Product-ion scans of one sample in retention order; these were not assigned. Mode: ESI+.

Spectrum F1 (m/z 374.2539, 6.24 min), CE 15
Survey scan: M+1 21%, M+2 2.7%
1) 185.1296,100
2) 248.1768,76
3) 237.0783,70
4) 149.1318,57
5) 177.1274,55
6) 120.0809,54
7) 374.2582,52
8) 159.1170,51
9) 226.1652,48
10) 258.1242,46
11) 243.2056,44
12) 197.1314,39
13) 246.1826,39
14) 255.2110,39
15) 255.0874,38
16) 187.1419,37
17) 149.0977,37
18) 179.0732,37
19) 135.9577,35
20) 168.1460,35
21) 210.1389,35
22) 117.0720,34
23) 181.0501,32
24) 209.9953,32
25) 231.0132,32
26) 161.0079,32
27) 195.1139,31
28) 206.0820,31
29) 187.1496,31
30) 249.0562,30
31) 257.0121,30
32) 137.0618,29
33) 138.9806,29
34) 356.1799,29
35) 108.0899,28
36) 132.0980,28

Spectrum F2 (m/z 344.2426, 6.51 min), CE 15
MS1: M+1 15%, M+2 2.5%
1) 344.2434,100
2) 123.1167,61
3) 225.1603,30
4) 285.1603,24
5) 224.1093,16
6) 132.0980,15
7) 109.1015,14
8) 187.0749,14
9) 141.1246,14
10) 132.0876,14
11) 258.1310,14
12) 144.0580,13
13) 146.0943,13
14) 241.1167,13
15) 206.0672,13
16) 220.1233,13
17) 211.1105,12
18) 175.0436,12
19) 221.0869,12
20) 231.1674,12
21) 117.0727,11
22) 153.0768,11
23) 339.2431,11
24) 154.0762,11
25) 141.1310,11
26) 312.2017,10
27) 327.2384,10
28) 283.1303,10
29) 202.0763,10
30) 330.2167,10
31) 129.0685,9
32) 133.0668,9
33) 267.1734,9
34) 338.2574,9
35) 138.9755,9
36) 147.1167,9

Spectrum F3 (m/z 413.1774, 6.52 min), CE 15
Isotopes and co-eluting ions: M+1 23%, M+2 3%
1) 157.1029,100
2) 308.2109,96
3) 337.2538,86
4) 143.0843,83
5) 133.1001,81
6) 240.1664,76
7) 269.1868,73
8) 185.1290,72
9) 142.9897,65
10) 396.1458,60
11) 177.1281,57
12) 229.1572,57
13) 158.0998,53
14) 219.1341,51
15) 328.0971,51
16) 239.1557,49
17) 201.8880,48
18) 266.0636,48
19) 119.0872,47
20) 211.1517,47
21) 167.0793,46
22) 237.1464,46
23) 124.9010,45
24) 192.0087,45
25) 151.0717,43
26) 339.2616,43
27) 221.0863,40
28) 235.1338,40
29) 253.1567,39
30) 271.1591,39
31) 297.1493,39
32) 222.0659,38
33) 136.0889,36
34) 160.0762,36
35) 163.0745,36
36) 197.1339,34

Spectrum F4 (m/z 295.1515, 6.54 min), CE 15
1) 181.1033,100
2) 179.0874,95
3) 203.0386,94
4) 166.0554,79
5) 280.0574,76
6) 225.1216,75
7) 180.0963,71
8) 167.0834,67
9) 240.1027,56
10) 180.0804,52
11) 105.0698,51
12) 129.0209,51
13) 256.0777,51
14) 267.2542,49
15) 134.0025,48
16) 134.0976,48
17) 164.1084,48
18) 135.0914,46
19) 168.0893,46
20) 211.1480,46
21) 219.0764,46
22) 280.1948,46
23) 175.0166,44
24) 186.0628,44
25) 236.8314,44
26) 121.0660,43
27) 192.9143,41
28) 207.1043,41
29) 210.1870,41
30) 182.1100,40
31) 195.0831,40
32) 282.0497,40
33) 233.1140,38
34) 130.0536,38
35) 136.0788,38
36) 159.1209,36

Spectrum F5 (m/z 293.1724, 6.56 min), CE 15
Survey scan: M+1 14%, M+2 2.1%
1) 293.1732,100
2) 228.8181,23
3) 204.0918,19
4) 120.0805,19
5) 218.1477,16
6) 118.0825,16
7) 180.1010,15
8) 142.8731,13
9) 280.2187,13
10) 261.9467,11
11) 158.1060,10
12) 159.9798,10
13) 193.1021,10
14) 217.9339,10
15) 165.0655,10
16) 165.9033,9
17) 139.0464,9
18) 188.0276,8
19) 206.9945,8
20) 168.1023,8
21) 193.0465,8
22) 109.9857,8
23) 192.9343,8
24) 206.1084,8
25) 151.0404,7
26) 155.8910,7
27) 168.0610,7
28) 208.0738,7
29) 261.2479,7
30) 140.1174,7
31) 158.9495,7
32) 101.0572,6
33) 194.1416,6
34) 241.8027,6
35) 139.9868,6
36) 191.2072,6

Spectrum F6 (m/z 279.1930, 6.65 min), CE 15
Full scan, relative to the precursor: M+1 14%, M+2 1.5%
1) 279.1926,100
2) 201.0453,7
3) 134.0942,5
4) 197.1363,5
5) 173.0540,5
6) 158.0906,5
7) 143.0881,4
8) 105.0699,4
9) 219.1235,4
10) 118.9316,4
11) 106.0666,4
12) 171.1148,4
13) 202.0804,4
14) 223.1280,3
15) 196.1317,3
16) 215.0869,3
17) 128.0652,3
18) 197.9661,3
19) 194.1070,3
20) 226.1259,3
21) 261.9971,3
22) 124.0480,3
23) 132.0471,3
24) 199.0101,3
25) 164.8408,3
26) 167.0184,3
27) 223.0867,3
28) 255.1724,3
29) 202.0472,2
30) 105.0023,2
31) 167.0325,2
32) 212.1534,2
33) 184.0026,2
34) 190.0667,2
35) 221.0905,2
36) 234.0942,2

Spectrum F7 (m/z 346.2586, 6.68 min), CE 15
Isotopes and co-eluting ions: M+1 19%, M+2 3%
1) 167.9944,100
2) 129.0708,99
3) 119.0870,80
4) 288.0199,77
5) 143.0861,70
6) 145.0994,69
7) 121.0654,66
8) 131.0860,62
9) 270.2045,55
10) 173.0636,53
11) 105.0696,48
12) 197.1007,46
13) 135.0459,45
14) 325.6855,45
15) 117.0720,44
16) 202.1253,42
17) 242.1658,41
18) 230.0304,40
19) 301.1996,40
20) 189.0859,39
21) 139.0385,38
22) 222.0012,38
23) 333.0623,38
24) 270.1964,37
25) 133.0993,36
26) 154.0757,36
27) 230.0605,36
28) 241.1553,36
29) 183.1118,34
30) 171.0719,34
31) 286.7782,34
32) 209.1363,33
33) 229.0929,33
34) 183.1164,32
35) 145.8416,31
36) 153.0685,31

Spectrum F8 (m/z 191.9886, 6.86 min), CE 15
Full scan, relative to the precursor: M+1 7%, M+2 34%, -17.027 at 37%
1) 110.9989,100
2) 180.0851,82
3) 151.0510,69
4) 119.0860,55
5) 165.0689,54
6) 114.0022,53
7) 153.1281,51
8) 133.1002,49
9) 135.0433,47
10) 151.1139,41
11) 106.0668,39
12) 112.9685,37
13) 165.0732,31

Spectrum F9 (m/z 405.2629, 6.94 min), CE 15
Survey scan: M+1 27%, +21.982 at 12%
1) 133.0998,100
2) 160.0461,98
3) 323.1139,78
4) 350.1897,69
5) 317.0474,67
6) 185.1315,64
7) 321.2221,64
8) 185.1201,62
9) 133.1065,60
10) 187.0071,59
11) 149.1354,56
12) 302.1014,54
13) 405.2584,54
14) 165.0012,51
15) 270.1862,51
16) 338.1407,51
17) 269.1956,49
18) 314.1201,49
19) 317.2108,49
20) 183.0787,49
21) 191.1067,47
22) 222.0667,47
23) 275.1412,46
24) 317.2265,46
25) 330.1670,46
26) 248.1723,44
27) 129.1008,43
28) 231.0629,43
29) 173.1280,38
30) 231.1013,38
31) 237.1590,38
32) 331.1143,38
33) 387.1150,38
34) 135.0430,36
35) 169.0997,36
36) 203.0698,36

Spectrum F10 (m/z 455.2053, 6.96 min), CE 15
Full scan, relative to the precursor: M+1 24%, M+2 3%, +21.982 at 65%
1) 160.9948,100
2) 263.0513,100
3) 290.1389,98
4) 235.1102,90
5) 421.2794,81
6) 277.1517,77
7) 335.2054,77
8) 345.1807,75
9) 375.9875,71
10) 150.0934,69
11) 263.0358,69
12) 338.1126,65
13) 253.1931,63
14) 312.1747,63
15) 374.1607,60
16) 372.1096,58
17) 142.9423,56
18) 371.1953,56
19) 263.0880,54
20) 291.1048,54
21) 303.0417,54
22) 228.0834,52
23) 239.0915,52
24) 240.1815,52
25) 245.0430,50
26) 303.1736,50
27) 325.0706,50
28) 445.2262,50
29) 207.0098,48
30) 273.0984,48
31) 307.2013,48
32) 182.1100,48
33) 110.0743,48
34) 413.2789,47
35) 162.9843,46
36) 279.2383,46

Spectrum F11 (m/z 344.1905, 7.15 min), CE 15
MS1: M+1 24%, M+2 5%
1) 243.0703,100
2) 312.0628,90
3) 330.0669,75
4) 284.0706,73
5) 328.2629,61
6) 328.0689,59
7) 141.0687,56
8) 187.1207,55
9) 121.0326,54
10) 298.0433,42
11) 257.0650,41
12) 270.0322,39
13) 129.0732,33
14) 326.1515,32
15) 165.0606,31
16) 157.0641,30
17) 161.0587,30
18) 177.0206,30
19) 127.0555,30
20) 190.1939,29
21) 167.0371,26
22) 305.0549,25
23) 159.0838,24
24) 225.0761,24
25) 262.9905,24
26) 297.0402,24
27) 305.0358,24
28) 332.4106,24
29) 166.0219,23
30) 183.1144,23
31) 185.0621,23
32) 329.0618,23
33) 312.0555,22
34) 185.0833,22
35) 222.0633,22
36) 182.0242,21

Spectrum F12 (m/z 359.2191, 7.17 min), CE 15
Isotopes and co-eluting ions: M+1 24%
1) 359.2199,100
2) 137.0966,18
3) 151.9964,15
4) 134.9173,13
5) 162.9564,13
6) 257.8938,13
7) 186.1525,12
8) 282.9360,12
9) 250.0093,12
10) 352.6972,12
11) 221.1066,12
12) 109.9080,11
13) 173.1637,11
14) 102.8837,10
15) 169.0678,10
16) 104.8677,9
17) 194.9061,9
18) 115.9602,9
19) 335.0977,9
20) 355.9820,9
21) 139.8543,9
22) 245.9271,9
23) 267.7421,9
24) 126.9175,8
25) 176.1012,8
26) 156.0441,8
27) 253.7792,8
28) 301.7583,8
29) 327.1124,8
30) 144.1655,8
31) 149.9118,8
32) 295.3564,8
33) 307.9001,8
34) 342.4229,8
35) 105.0026,8
36) 247.1588,8

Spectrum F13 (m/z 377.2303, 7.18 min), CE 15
1) 377.2291,100
2) 154.0645,71
3) 204.0471,68
4) 163.0226,56
5) 217.0283,51
6) 241.9954,50
7) 248.0720,46
8) 310.1434,46
9) 354.6924,45
10) 225.1089,42
11) 336.0811,42
12) 274.7828,40
13) 311.1642,38
14) 333.1635,37
15) 174.0927,37
16) 271.0804,37
17) 272.2815,36
18) 359.3138,36
19) 294.1164,35
20) 168.0112,33
21) 204.1835,32
22) 123.0432,31
23) 145.0538,31
24) 292.7569,29
25) 361.2250,29
26) 128.0626,29
27) 160.0743,28
28) 183.2084,28
29) 184.0977,28
30) 215.0807,28
31) 161.0802,27
32) 333.1566,26
33) 303.2311,26
34) 117.0702,24
35) 140.1114,24
36) 158.0650,24

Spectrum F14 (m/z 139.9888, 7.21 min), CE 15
1) 128.0586,100

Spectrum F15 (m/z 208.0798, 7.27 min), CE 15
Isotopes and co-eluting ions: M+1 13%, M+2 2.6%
1) 178.0332,100
2) 165.0517,54
3) 141.0596,43
4) 192.0464,42
5) 192.0512,38
6) 174.0404,30
7) 179.0313,30
8) 165.0685,30
9) 178.0803,28
10) 204.0350,26
11) 115.0530,25
12) 135.0149,25
13) 193.0570,25
14) 118.0729,24
15) 123.0267,24
16) 136.0222,22
17) 192.0314,21
18) 107.0602,20
19) 138.9657,20

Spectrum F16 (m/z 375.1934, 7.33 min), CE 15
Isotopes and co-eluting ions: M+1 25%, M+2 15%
1) 336.1546,100
2) 244.0955,56
3) 217.1569,51
4) 217.0841,38
5) 375.1957,28
6) 255.2049,27
7) 137.1391,26
8) 219.1188,26
9) 206.9273,26
10) 299.0996,23
11) 191.1122,22
12) 245.0046,21
13) 296.1312,21
14) 254.0914,20
15) 159.1214,19
16) 179.0025,19
17) 160.1236,18
18) 177.1247,18
19) 313.2784,18
20) 105.0716,18
21) 312.0241,18
22) 159.0689,17
23) 336.1968,17
24) 341.1824,17
25) 232.2001,16
26) 255.2172,16
27) 265.0515,16
28) 270.2447,16
29) 317.0641,16
30) 197.1341,16
31) 241.0049,15
32) 297.0746,15
33) 334.1460,15
34) 358.2118,15
35) 210.0921,14
36) 319.0759,14

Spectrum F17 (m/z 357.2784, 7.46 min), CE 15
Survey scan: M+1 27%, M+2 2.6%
1) 138.8628,100
2) 176.0504,76
3) 124.0774,71
4) 297.2210,65
5) 174.1358,64
6) 236.1200,64
7) 211.1474,62
8) 256.7538,62
9) 205.0847,58
10) 276.3003,58
11) 196.0421,55
12) 164.9192,53
13) 234.0359,53
14) 183.8543,51
15) 261.9652,51
16) 273.9788,51
17) 252.7580,45
18) 183.1187,44
19) 279.1255,44
20) 294.1038,44
21) 187.0806,42
22) 313.1447,42
23) 286.1551,40
24) 215.1767,38
25) 235.1021,36
26) 271.9343,36
27) 271.0309,35
28) 147.1207,33
29) 241.1625,33
30) 131.0867,31
31) 119.0848,29
32) 189.0244,29
33) 234.0812,29
34) 255.9184,29
35) 301.0180,29
36) 177.0316,29

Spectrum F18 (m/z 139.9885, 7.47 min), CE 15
1) 121.0672,100
2) 128.0476,76

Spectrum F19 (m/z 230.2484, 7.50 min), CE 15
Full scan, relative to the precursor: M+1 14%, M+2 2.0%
1) 230.2445,100
2) 127.0558,84
3) 129.8902,75
4) 110.0621,72
5) 183.2267,63
6) 212.2412,59
7) 142.1090,56
8) 209.0249,54
9) 160.1483,50
10) 160.9154,48
11) 192.8948,48
12) 216.9002,48
13) 187.0946,47
14) 114.9979,45
15) 172.8413,44
16) 193.1984,44
17) 200.0105,44
18) 211.1049,44
19) 176.1751,42
20) 184.8720,42
21) 205.2493,42
22) 108.0630,41
23) 224.7611,41
24) 175.0773,39
25) 118.1393,38
26) 141.8287,38
27) 210.8603,38
28) 121.1395,36
29) 145.0580,36
30) 168.1378,36
31) 216.1265,36
32) 215.1062,36
33) 105.0450,36
34) 146.0957,35
35) 133.9583,34
36) 103.8611,33

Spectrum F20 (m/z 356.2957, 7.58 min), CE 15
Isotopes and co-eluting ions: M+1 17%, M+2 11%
1) 191.0618,100
2) 105.0748,97
3) 169.1032,97
4) 231.9075,90
5) 117.8687,84
6) 284.7547,84
7) 108.1176,77
8) 109.1043,77
9) 207.1546,77
10) 341.2366,75
11) 140.9248,71
12) 238.8315,71
13) 108.9285,69
14) 176.7906,67
15) 254.1363,67
16) 121.0986,66
17) 356.2906,66
18) 215.1791,66
19) 199.2388,64
20) 201.0776,64
21) 218.1150,62
22) 233.1153,62
23) 222.1369,61
24) 307.1369,59
25) 133.1026,56
26) 222.9562,56
27) 262.0512,56
28) 292.1039,56
29) 317.1534,56
30) 192.9252,54
31) 218.1459,54
32) 222.2313,54
33) 227.8847,54
34) 259.0349,54
35) 340.2068,52
36) 346.2049,52

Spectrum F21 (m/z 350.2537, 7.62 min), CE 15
1) 235.7745,100
2) 251.1063,87
3) 115.0941,77
4) 273.1740,77
5) 216.0504,70
6) 165.0734,60
7) 180.0808,53
8) 275.1812,53
9) 291.7864,53
10) 166.1586,45
11) 333.1876,43
12) 167.9733,41
13) 207.1189,41
14) 315.1747,41
15) 108.0909,40
16) 171.0429,38
17) 117.0935,36
18) 167.0902,36
19) 335.1391,36
20) 118.9258,34
21) 137.0213,34
22) 268.9520,34
23) 157.1006,32
24) 218.1622,32
25) 202.0433,30
26) 160.8822,28
27) 183.0504,28
28) 272.0865,28
29) 105.0685,26
30) 144.0119,26
31) 171.1179,26
32) 221.1015,26

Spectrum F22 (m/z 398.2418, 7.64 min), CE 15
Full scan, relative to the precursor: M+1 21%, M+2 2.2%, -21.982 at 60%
1) 398.2415,100

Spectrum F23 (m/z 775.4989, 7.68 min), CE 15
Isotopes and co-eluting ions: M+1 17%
1) 399.2479,100
2) 661.6842,83
3) 398.2361,79
4) 383.0289,57
5) 547.9833,38
6) 446.0681,29
7) 512.9042,26
8) 225.0316,26
9) 398.2453,23
10) 217.0980,22
11) 505.5146,22
12) 222.9595,21
13) 695.4626,21
14) 724.2797,21
15) 748.5096,21
16) 762.4941,21
17) 289.1381,20
18) 338.8732,20
19) 490.6826,20
20) 502.7628,20
21) 401.2047,19
22) 451.1325,19
23) 511.2519,19
24) 270.8487,16
25) 359.0233,16
26) 383.9671,16
27) 452.0885,16
28) 408.7841,15
29) 214.1116,15
30) 417.1567,15
31) 501.1740,14
32) 730.6550,14
33) 335.1622,13
34) 571.0076,13
35) 417.1070,12
36) 432.7803,12

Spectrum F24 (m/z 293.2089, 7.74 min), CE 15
1) 269.2173,100
2) 275.1462,89
3) 251.1730,76
4) 206.0732,70
5) 208.1397,70
6) 111.1167,65
7) 140.9166,59
8) 152.1319,57
9) 156.1386,57
10) 244.1159,54
11) 222.0895,51
12) 209.9953,51
13) 187.0943,49
14) 234.1229,43
15) 251.1301,43
16) 199.0287,43

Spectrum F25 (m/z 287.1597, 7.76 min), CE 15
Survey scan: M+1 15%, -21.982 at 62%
1) 237.1119,100
2) 197.1377,98
3) 272.0721,93
4) 229.1205,78
5) 198.1048,76
6) 220.0773,70
7) 108.0567,67
8) 141.0726,59
9) 166.1005,57
10) 186.0419,57
11) 249.0476,54
12) 260.1367,52
13) 149.1354,50
14) 115.0541,46
15) 229.1268,42
16) 187.0043,41
17) 156.8928,39
18) 192.0519,39
19) 225.1321,33
20) 216.0994,30

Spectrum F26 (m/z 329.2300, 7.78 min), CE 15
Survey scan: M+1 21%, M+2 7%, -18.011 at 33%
1) 329.2274,100
2) 183.0331,41
3) 147.1575,39
4) 155.9481,36
5) 136.1139,35
6) 149.0609,33
7) 287.1459,33
8) 321.9613,33
9) 183.9029,33
10) 221.9490,30
11) 187.0802,28
12) 194.9939,28
13) 223.1669,28
14) 272.7052,26
15) 199.9150,25
16) 240.0456,25
17) 295.8697,25
18) 229.0199,25
19) 216.0411,24
20) 121.8308,24
21) 149.0756,23
22) 152.8927,23
23) 250.8443,23
24) 285.8658,23
25) 288.1136,23
26) 118.8843,22
27) 165.0908,22
28) 218.1564,22
29) 327.1198,22
30) 212.1453,21
31) 313.9322,21
32) 129.1555,20
33) 143.9948,20
34) 144.1122,20
35) 285.7181,20
36) 163.1114,20

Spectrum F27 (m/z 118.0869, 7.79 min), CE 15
1) 111.8263,100

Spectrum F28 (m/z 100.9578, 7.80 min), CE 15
1) 100.2605,100

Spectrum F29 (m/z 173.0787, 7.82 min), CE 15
1) 130.0661,100
2) 160.5313,98
3) 147.5334,63
4) 122.0740,47

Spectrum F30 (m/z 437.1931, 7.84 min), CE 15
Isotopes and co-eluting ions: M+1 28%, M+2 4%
1) 437.1933,100
2) 347.0244,2
3) 310.7592,2
4) 411.8824,2
5) 418.3308,2
6) 208.7857,2
7) 210.9470,2
8) 395.3589,2
9) 303.1194,2
10) 255.9411,2
11) 114.1330,2
12) 391.2734,2
13) 209.9327,2
14) 176.9885,2
15) 382.0760,2
16) 176.2142,2
17) 336.9631,2
18) 397.3038,2
19) 340.1114,2
20) 160.9285,2
21) 250.8065,2
22) 390.9828,2
23) 137.0571,1
24) 252.1296,1
25) 230.9599,1
26) 240.0305,1
27) 269.2039,1
28) 236.9202,1
29) 313.7430,1
30) 430.3545,1
31) 141.9842,1
32) 260.8411,1
33) 348.1935,1
34) 415.1652,1
35) 320.9992,1
36) 156.0248,1

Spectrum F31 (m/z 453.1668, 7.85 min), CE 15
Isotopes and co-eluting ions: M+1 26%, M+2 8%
1) 327.8141,100
2) 178.0382,82
3) 246.2171,77
4) 417.0115,77
5) 184.8900,72
6) 282.1128,70
7) 120.0804,60
8) 280.7856,58
9) 113.0336,56
10) 217.1315,54
11) 383.2463,54
12) 453.1722,49
13) 433.9151,47
14) 274.0041,46
15) 401.2473,46
16) 453.1628,45
17) 413.2730,44
18) 431.0065,44
19) 379.2437,42
20) 234.1531,39
21) 349.2190,39
22) 438.5167,39
23) 404.4233,37
24) 159.1167,33
25) 285.2386,33
26) 329.1027,33
27) 395.1809,33
28) 416.1276,33
29) 437.1803,33
30) 244.0390,32
31) 280.9466,32
32) 432.4688,30
33) 175.0051,30
34) 259.7637,28
35) 354.1608,28
36) 119.1534,27

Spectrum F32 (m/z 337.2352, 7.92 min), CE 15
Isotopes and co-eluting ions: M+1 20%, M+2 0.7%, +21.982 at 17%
1) 337.2337,100
2) 168.0865,72
3) 213.1992,52
4) 288.8817,49
5) 205.1181,44
6) 291.0953,40
7) 261.1455,38
8) 279.1507,38
9) 261.3044,34
10) 324.0929,34
11) 126.9764,33
12) 207.1117,28
13) 305.2298,28
14) 309.7620,27
15) 129.0119,22
16) 281.1598,22
17) 307.0816,22
18) 127.0627,21
19) 262.1106,21
20) 279.1672,21

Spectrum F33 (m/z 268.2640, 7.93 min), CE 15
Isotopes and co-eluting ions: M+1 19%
1) 193.1012,100
2) 180.0954,88
3) 196.1124,71
4) 135.0051,59
5) 159.1212,53
6) 167.0849,53
7) 188.1172,49
8) 268.2606,49
9) 153.0748,47
10) 199.1441,45
11) 133.0997,41
12) 148.0831,41
13) 208.0708,41
14) 208.0887,41
15) 141.0703,37
16) 211.1220,37
17) 172.0322,33
18) 146.0874,33
19) 169.0767,31
20) 226.0340,31
21) 170.9959,29
22) 233.7668,27

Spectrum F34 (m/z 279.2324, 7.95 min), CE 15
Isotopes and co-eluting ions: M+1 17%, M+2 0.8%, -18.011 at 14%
1) 201.0480,100
2) 173.0473,52
3) 112.9920,44
4) 210.1315,44
5) 119.9722,41
6) 128.0600,38
7) 170.9963,36
8) 134.0949,36
9) 177.0162,32
10) 225.0522,32
11) 102.0913,27
12) 109.0690,27
13) 225.1032,26
14) 158.0474,24
15) 156.8941,23
16) 171.0320,23
17) 171.1167,23
18) 231.1089,23
19) 143.0207,23

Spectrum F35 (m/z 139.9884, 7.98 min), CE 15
1) 138.0383,100
2) 136.4226,83
3) 116.9214,63
4) 112.8258,44

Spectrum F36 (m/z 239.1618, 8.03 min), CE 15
1) 201.1637,100
2) 223.0841,100
3) 199.1524,100
4) 159.0285,97
5) 177.1263,90
6) 128.0650,83
7) 154.0649,67
8) 156.9019,67
9) 103.0565,65
10) 105.0711,50
11) 190.8555,50
12) 154.0316,47

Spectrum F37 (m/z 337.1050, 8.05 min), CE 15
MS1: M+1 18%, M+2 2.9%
1) 322.2617,100
2) 319.2435,75
3) 326.9838,68
4) 289.2374,55
5) 168.0828,50
6) 171.1154,46
7) 297.7661,46
8) 324.2490,40
9) 157.1030,38
10) 317.7712,38
11) 136.8883,36
12) 150.1744,36
13) 295.2463,36
14) 137.0291,35
15) 204.0602,35
16) 263.7945,35
17) 169.1057,34
18) 185.1162,34
19) 200.8910,34
20) 263.1769,34
21) 169.0990,33
22) 330.6916,33
23) 320.7938,31
24) 167.0879,30
25) 203.7707,30
26) 229.8536,30
27) 280.0209,30
28) 320.7086,30
29) 249.2400,29
30) 305.1407,29
31) 153.0175,29
32) 110.9751,28
33) 173.0858,28
34) 325.9045,28
35) 121.1005,27
36) 131.0877,26

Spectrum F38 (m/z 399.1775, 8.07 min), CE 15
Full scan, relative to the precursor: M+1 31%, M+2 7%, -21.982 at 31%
1) 325.1219,100
2) 269.0901,93
3) 355.2107,91
4) 280.2183,76
5) 357.8767,72
6) 300.0350,63
7) 207.1055,61
8) 315.9007,59
9) 217.2013,57
10) 307.1905,54
11) 279.9951,52
12) 329.2248,52
13) 376.0953,52
14) 199.1030,46
15) 273.1185,46
16) 311.0283,46
17) 241.1645,43
18) 397.3770,43
19) 119.0853,41
20) 379.9972,41
21) 343.2279,39
22) 357.2733,39
23) 273.0054,37
24) 217.1078,35
25) 277.1481,35
26) 291.2238,33
27) 343.6750,33
28) 377.2027,33

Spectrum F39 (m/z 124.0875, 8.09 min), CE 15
1) 100.6127,100

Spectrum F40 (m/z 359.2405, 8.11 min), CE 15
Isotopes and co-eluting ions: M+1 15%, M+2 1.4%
1) 359.2404,100
2) 175.9074,2
3) 257.1365,2
4) 300.8873,1
5) 111.9752,1
6) 279.2688,1
7) 132.0134,1
8) 209.9009,1
9) 313.8336,1
10) 353.3932,1
11) 230.2731,1
12) 118.8495,1
13) 317.1451,1
14) 332.2910,1
15) 136.8884,1
16) 146.1417,1
17) 173.1193,1
18) 218.0455,1
19) 130.8348,1
20) 108.0386,1
21) 330.4062,1
22) 280.2910,1
23) 148.0957,1
24) 220.1608,1
25) 321.1066,1
26) 152.8796,1
27) 353.8917,1
28) 105.0988,1
29) 183.1683,1
30) 254.7607,1
31) 106.8673,1
32) 179.2210,1
33) 265.2837,1
34) 167.8221,1
35) 199.2564,1
36) 219.1253,1

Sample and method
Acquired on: Waters SYNAPT G2-S
